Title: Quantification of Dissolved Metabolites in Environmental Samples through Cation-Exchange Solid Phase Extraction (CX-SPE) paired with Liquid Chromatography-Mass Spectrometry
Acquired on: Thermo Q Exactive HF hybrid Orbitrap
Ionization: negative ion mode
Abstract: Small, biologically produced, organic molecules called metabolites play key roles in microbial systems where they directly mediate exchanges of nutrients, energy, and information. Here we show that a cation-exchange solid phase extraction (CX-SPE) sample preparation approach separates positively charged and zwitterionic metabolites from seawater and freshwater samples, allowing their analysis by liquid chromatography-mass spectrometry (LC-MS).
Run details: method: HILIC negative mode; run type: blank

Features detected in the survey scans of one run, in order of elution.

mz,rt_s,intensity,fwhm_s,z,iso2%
161.046,277,1.2e5,6,-,-
160.062,277,1.2e5,5,-,-
165.077,277,1.2e5,5,-,-
119.024,277,1.2e5,7,-,-
151.062,277,1.2e5,7,-,-
239.105,277,1.1e5,5,-,-
156.056,277,1.1e5,6,-,-
204.089,277,1.1e5,6,-,-
191.093,277,1.0e5,5,-,-
228.089,277,1.0e5,8,-,-
142.040,277,9.5e4,9,-,-
174.067,277,9.2e4,7,-,-
135.030,277,9.0e4,7,-,-
188.057,277,8.8e4,5,-,-
98.035,277,8.8e4,5,-,-
243.100,277,8.3e4,6,-,-
122.071,277,8.1e4,5,-,-
117.019,277,8.0e4,6,-,-
76.987,277,7.3e4,9,-,-
117.045,277,7.3e4,5,-,-
211.074,277,7.2e4,18,-,-
200.057,277,6.8e4,5,-,-
227.105,277,6.7e4,12,-,-
94.004,277,6.7e4,5,-,-
149.082,277,6.1e4,8,-,-
84.027,277,6.0e4,14,-,-
140.046,277,5.9e4,5,-,-
229.084,277,4.9e4,8,-,-
97.003,277,4.6e4,9,-,-
151.051,277,4.6e4,9,-,-
94.962,277,4.5e4,17,-,-
252.100,277,4.4e4,6,-,-
110.939,277,4.3e4,27,-,-
95.984,277,3.8e4,24,-,-
162.030,277,3.7e4,37,-,-
227.395,278,5.3e4,7,-,-
185.154,278,4.9e4,42,-,-
99.044,278,4.4e4,46,-,-
183.004,278,3.5e4,42,-,-
288.910,279,5.7e4,89,-,-
61.010,279,4.4e4,13,-,-
243.088,279,3.6e4,13,-,-
208.934,280,2.6e5,113,-,-
173.957,280,1.2e5,116,-,-
171.831,280,5.6e4,5,-,-
261.096,281,1.5e5,32,-,-
119.034,282,5.2e4,32,-,-
471.944,282,3.8e4,14,-,-
187.073,283,4.0e4,8,-,-
61.027,284,7.9e4,19,-,-
111.008,284,3.6e4,21,-,-
136.051,285,2.6e5,10,-,-
122.035,285,1.7e5,8,-,-
123.067,285,1.5e5,4,-,-
214.018,285,4.9e4,15,-,-
94.040,285,4.2e4,9,-,-
200.057,285,4.1e4,12,-,-
135.030,285,3.5e4,5,-,-
61.010,286,4.3e4,14,-,-
138.030,288,4.3e4,9,-,-
122.967,289,1.4e5,42,-,-
61.003,289,5.7e4,6,-,-
307.052,289,4.2e4,16,-,-
212.015,289,3.9e4,7,-,-
88.003,289,3.5e4,20,-,-
225.077,289,3.5e4,7,-,-
194.940,290,6.8e4,58,-,-
212.131,291,6.8e4,9,-,-
127.075,291,3.4e4,17,-,-
94.997,294,5.0e4,34,-,-
76.987,294,6.5e4,8,-,-
236.953,294,3.7e4,5,-,-
334.071,295,4.7e4,8,-,-
313.931,296,1.7e5,8,-,-
94.963,296,4.3e4,20,-,-
167.053,297,1.2e5,17,-,-
126.904,297,7.1e4,18,-,-
133.040,298,9.7e4,9,-,-
211.074,298,6.3e4,6,-,-
172.062,299,1.6e5,7,-,-
90.009,299,1.5e5,13,-,-
183.067,299,1.0e5,8,-,-
140.035,299,4.8e4,27,-,-
147.030,299,4.0e4,7,-,-
150.030,299,3.8e4,11,-,-
229.084,299,3.7e4,9,-,-
172.121,299,3.7e4,19,-,-
378.146,300,5.5e4,111,-,-
156.056,301,8.0e4,19,-,-
134.972,301,4.7e4,31,-,-
155.035,301,4.6e4,7,-,-
101.980,301,4.3e4,6,-,-
61.027,302,9.4e4,36,-,-
221.875,303,1.4e5,17,-,-
281.249,303,7.3e4,12,-,-
148.969,303,5.8e4,20,-,-
157.011,303,5.4e4,9,-,-
214.081,304,2.5e5,19,-,-
444.199,305,9.4e4,7,-,-
200.173,305,7.6e4,37,-,-
227.057,305,4.4e4,7,-,-
138.030,305,4.2e4,10,-,-
61.861,306,2.1e5,6,-,-
339.928,306,6.1e4,9,-,-
108.019,307,2.0e5,13,-,-
134.071,307,1.6e5,22,-,-
223.872,307,8.8e4,17,-,-
212.133,307,8.5e4,32,-,-
113.060,307,3.8e4,42,-,-
186.078,308,2.5e5,8,-,-
90.009,308,2.5e5,10,-,-
66.009,308,2.4e5,16,-,-
65.997,308,2.3e5,13,-,-
122.035,308,2.2e5,13,-,-
93.008,308,2.2e5,7,-,-
111.055,308,2.0e5,11,-,-
198.078,308,1.9e5,11,-,-
177.078,308,1.8e5,9,-,-
116.024,308,1.7e5,9,-,-
149.046,308,1.4e5,16,-,-
69.008,308,1.3e5,13,-,-
160.062,308,1.2e5,12,-,-
222.063,308,1.1e5,13,-,-
125.035,308,9.7e4,6,-,-
61.027,308,9.0e4,14,-,-
146.046,308,7.6e4,16,-,-
62.000,308,5.5e4,7,-,-
251.032,308,1.7e5,22,-,-
161.913,308,1.3e5,13,-,-
202.073,308,1.2e5,10,-,-
148.062,308,1.1e5,23,-,-
161.046,308,1.0e5,18,-,-
104.024,308,1.0e5,10,-,-
288.058,308,8.8e4,22,-,-
134.894,308,8.1e4,7,-,-
79.029,308,7.9e4,20,-,-
164.046,308,6.5e4,34,-,-
61.974,308,6.0e4,7,-,-
255.100,308,4.9e4,7,-,-
84.044,308,4.7e4,17,-,-
61.961,309,2.5e5,11,-,-
515.174,309,1.5e5,13,-,-
227.384,309,1.3e5,14,-,-
175.062,310,1.8e5,9,-,-
304.086,310,1.6e5,14,-,-
162.078,310,1.5e5,11,-,-
141.001,310,1.5e5,60,-,-
216.089,310,1.3e5,18,-,-
190.073,310,1.2e5,15,-,-
167.053,310,1.2e5,7,-,-
161.082,310,1.1e5,7,-,-
184.007,310,1.0e5,15,-,-
146.035,310,9.8e4,23,-,-
297.153,310,9.0e4,119,-,-
358.054,310,7.9e4,10,-,-
61.036,310,7.4e4,39,-,-
187.073,310,6.8e4,7,-,-
279.085,310,6.4e4,7,-,-
172.062,311,1.6e5,11,-,-
225.089,311,1.4e5,7,-,-
210.078,311,1.4e5,11,-,-
200.094,311,1.1e5,11,-,-
228.089,311,1.0e5,8,-,-
158.046,311,9.3e4,14,-,-
112.998,311,9.1e4,23,-,-
199.073,311,8.8e4,27,-,-
231.943,311,8.7e4,11,-,-
188.094,311,8.6e4,23,-,-
134.059,311,8.1e4,9,-,-
112.985,311,7.8e4,36,-,-
188.057,311,7.3e4,23,-,-
117.045,311,6.0e4,16,-,-
178.062,311,5.6e4,7,-,-
229.001,311,5.5e4,9,-,-
136.101,311,4.7e4,9,-,-
183.037,312,2.4e5,7,-,-
156.996,312,8.5e4,28,-,-
215.997,312,7.3e4,6,-,-
293.761,312,7.0e4,15,-,-
241.217,312,6.7e4,6,-,-
227.202,313,2.2e5,270,-,-
62.012,313,1.8e5,12,-,-
212.018,313,9.9e4,38,-,-
61.017,314,2.1e5,12,-,-
112.014,315,3.9e4,6,-,-
313.931,316,1.9e5,8,-,-
390.176,316,1.5e5,11,-,-
243.100,316,5.7e4,40,-,-
117.091,316,4.5e4,14,-,-
190.001,317,1.6e5,29,-,-
136.103,317,7.1e4,9,-,-
95.984,317,4.4e4,4,-,-
61.009,317,4.1e4,11,-,-
386.183,317,3.9e4,34,-,-
95.024,318,2.7e5,12,-,-
108.056,318,2.4e5,4,-,-
144.056,318,2.4e5,9,-,-
116.024,318,2.2e5,4,-,-
121.040,318,1.8e5,8,-,-
89.013,318,1.7e5,4,-,-
123.067,318,1.6e5,18,-,-
174.078,318,1.3e5,15,-,-
119.061,318,1.3e5,4,-,-
119.024,318,1.3e5,16,-,-
161.046,318,1.2e5,4,-,-
165.077,318,1.0e5,25,-,-
135.030,318,9.0e4,6,-,-
84.019,318,8.0e4,9,-,-
142.040,318,7.7e4,5,-,-
155.035,318,7.6e4,10,-,-
239.105,318,7.6e4,13,-,-
94.040,318,7.5e4,16,-,-
84.044,318,6.1e4,11,-,-
108.039,318,6.0e4,16,-,-
148.070,318,5.8e4,9,-,-
164.065,318,5.7e4,10,-,-
201.510,318,4.5e4,11,-,-
150.030,318,4.4e4,15,-,-
76.003,318,4.3e4,7,-,-
191.057,318,4.3e4,27,-,-
176.057,318,4.0e4,7,-,-
117.055,320,1.1e5,33,-,-
167.053,320,9.5e4,8,-,-
119.946,320,4.3e4,25,-,-
84.027,320,4.3e4,11,-,-
420.170,321,4.4e4,45,-,-
85.028,322,2.6e5,241,-,-
138.066,322,2.0e5,11,-,-
198.078,322,2.0e5,9,-,-
162.078,322,1.8e5,8,-,-
125.035,322,9.4e4,10,-,-
109.051,322,8.6e4,13,-,-
94.040,322,8.5e4,4,-,-
133.059,322,7.3e4,5,-,-
191.093,322,7.2e4,11,-,-
98.035,322,6.8e4,17,-,-
95.060,322,6.7e4,9,-,-
151.062,322,6.7e4,17,-,-
203.093,322,6.3e4,21,-,-
110.043,322,6.0e4,17,-,-
228.033,322,5.4e4,9,-,-
137.046,322,5.3e4,12,-,-
121.059,322,4.7e4,9,-,-
112.039,322,4.4e4,9,-,-
115.050,322,4.0e4,7,-,-
139.050,322,3.9e4,6,-,-
328.156,323,4.7e4,27,-,-
88.039,323,3.5e4,63,-,-
149.076,324,6.5e4,18,-,-
94.996,325,4.5e4,17,-,-
61.004,325,4.0e4,20,-,-
172.121,326,7.8e4,20,-,-
131.035,327,2.5e5,3,-,-
204.089,327,6.5e4,24,-,-
228.205,327,4.5e4,21,-,-
342.135,327,3.9e4,30,-,-
99.044,327,3.4e4,18,-,-
61.017,328,1.5e5,5,-,-
229.063,328,6.0e4,172,-,-
227.373,328,5.7e4,22,-,-
178.054,328,4.2e4,8,-,-
187.007,330,1.4e5,9,-,-
61.017,331,6.2e4,6,-,-
125.899,331,4.0e4,41,-,-
94.962,332,5.1e4,40,-,-
112.039,334,3.7e4,19,-,-
133.065,335,5.6e4,22,-,-
215.010,335,5.6e4,45,-,-
100.003,335,5.2e4,13,-,-
206.013,335,5.1e4,9,-,-
226.010,336,4.9e4,53,-,-
136.862,336,4.3e4,27,-,-
127.075,336,3.9e4,38,-,-
110.939,336,3.7e4,112,-,-
161.035,336,3.4e4,15,-,-
61.010,337,3.4e4,15,-,-
61.027,338,9.8e4,16,-,-
142.040,338,4.3e4,9,-,-
224.013,339,1.2e5,201,-,-
110.024,341,9.1e4,100,-,-
87.019,342,3.6e4,28,-,-
61.017,342,6.8e4,6,-,-
198.954,343,4.4e4,43,-,-
228.932,343,3.6e4,7,-,-
61.036,344,5.4e4,10,-,-
205.050,345,3.4e4,28,-,-
122.035,346,1.7e5,11,-,-
61.017,346,1.6e5,7,-,-
135.067,346,1.2e5,9,-,-
210.078,346,9.2e4,4,-,-
122.071,346,4.6e4,58,-,-
155.035,346,3.7e4,18,-,-
179.057,347,4.9e4,17,-,-
139.050,347,4.4e4,70,-,-
117.091,347,4.3e4,11,-,-
258.921,348,8.2e4,8,-,-
366.035,348,3.9e4,108,-,-
74.961,348,3.8e4,20,-,-
109.941,348,3.5e4,43,-,-
116.024,349,1.3e5,8,-,-
212.016,349,5.5e4,14,-,-
115.029,349,4.8e4,11,-,-
134.059,349,4.5e4,13,-,-
147.067,350,2.5e5,11,-,-
186.078,350,2.0e5,7,-,-
144.056,350,1.4e5,11,-,-
123.067,350,1.4e5,8,-,-
172.062,350,1.3e5,9,-,-
167.053,350,1.1e5,31,-,-
200.094,350,9.8e4,8,-,-
191.093,350,6.1e4,11,-,-
151.062,350,5.8e4,12,-,-
171.102,350,5.3e4,63,-,-
191.057,350,4.6e4,10,-,-
187.073,350,3.9e4,16,-,-
199.073,351,5.3e4,31,-,-
201.089,351,4.7e4,18,-,-
230.105,351,4.5e4,27,-,-
146.046,351,3.6e4,12,-,-
137.940,352,1.6e5,256,-,-
285.271,352,3.5e4,49,-,-
145.983,353,3.7e4,52,-,-
76.987,354,8.8e4,11,-,-
200.057,354,5.0e4,15,-,-
152.071,354,4.4e4,65,-,-
94.004,354,4.0e4,14,-,-
178.062,354,3.4e4,15,-,-
183.004,355,7.1e4,19,-,-
191.009,357,5.7e4,21,-,-
61.027,359,7.0e4,10,-,-
61.003,359,6.5e4,17,-,-
79.956,360,2.2e5,77,-,-
212.019,360,8.0e4,28,-,-
158.126,360,4.6e4,50,-,-
238.128,360,8.6e4,60,-,-
221.155,360,5.7e4,24,-,-
120.019,360,4.4e4,17,-,-
228.932,360,3.7e4,39,-,-
122.035,361,2.1e5,9,-,-
121.040,361,1.2e5,4,-,-
378.146,361,6.1e4,26,-,-
91.039,361,5.9e4,29,-,-
237.090,361,5.4e4,11,-,-
155.035,361,5.4e4,15,-,-
312.173,361,4.7e4,17,-,-
78.973,361,4.5e4,68,-,-
123.019,361,4.4e4,42,-,-
227.105,361,4.3e4,20,-,-
419.187,361,4.2e4,9,-,-
137.071,361,3.9e4,24,-,-
146.054,361,3.6e4,11,-,-
242.105,361,3.4e4,48,-,-
167.053,362,1.2e5,19,-,-
227.366,362,5.8e4,17,-,-
94.962,362,4.8e4,39,-,-
171.831,362,3.8e4,47,-,-
61.009,362,3.6e4,9,-,-
61.009,363,5.4e4,32,-,-
269.249,363,4.2e4,21,-,-
157.011,363,3.9e4,21,-,-
89.013,364,8.4e4,20,-,-
212.016,364,5.6e4,10,-,-
254.104,364,4.6e4,19,-,-
386.183,364,4.3e4,21,-,-
90.009,365,1.5e5,21,-,-
141.000,365,1.1e5,4,-,-
188.057,365,5.0e4,30,-,-
193.073,365,4.9e4,30,-,-
143.070,366,5.3e4,131,-,-
281.249,367,6.9e4,166,-,-
209.934,367,5.1e4,10,-,-
61.017,368,1.7e5,10,-,-
212.236,368,3.5e4,8,-,-
107.060,369,7.2e4,17,-,-
260.130,369,4.8e4,84,-,-
200.057,369,4.4e4,8,-,-
158.035,369,3.4e4,8,-,-
122.035,370,2.1e5,8,-,-
123.067,370,1.1e5,9,-,-
109.051,370,6.0e4,15,-,-
215.129,370,6.0e4,20,-,-
227.362,370,5.4e4,17,-,-
112.039,370,5.0e4,16,-,-
138.030,370,4.5e4,45,-,-
134.071,371,1.4e5,9,-,-
108.019,371,1.4e5,8,-,-
98.035,371,7.7e4,19,-,-
158.046,371,6.8e4,18,-,-
94.040,371,6.5e4,17,-,-
61.036,371,6.1e4,34,-,-
178.062,371,6.0e4,8,-,-
84.019,371,5.4e4,10,-,-
113.060,371,4.6e4,45,-,-
176.057,371,4.6e4,8,-,-
379.138,371,4.4e4,33,-,-
83.043,371,3.6e4,9,-,-
248.080,372,3.5e4,8,-,-
119.024,374,7.9e4,12,-,-
135.030,374,5.3e4,17,-,-
229.084,374,4.9e4,9,-,-
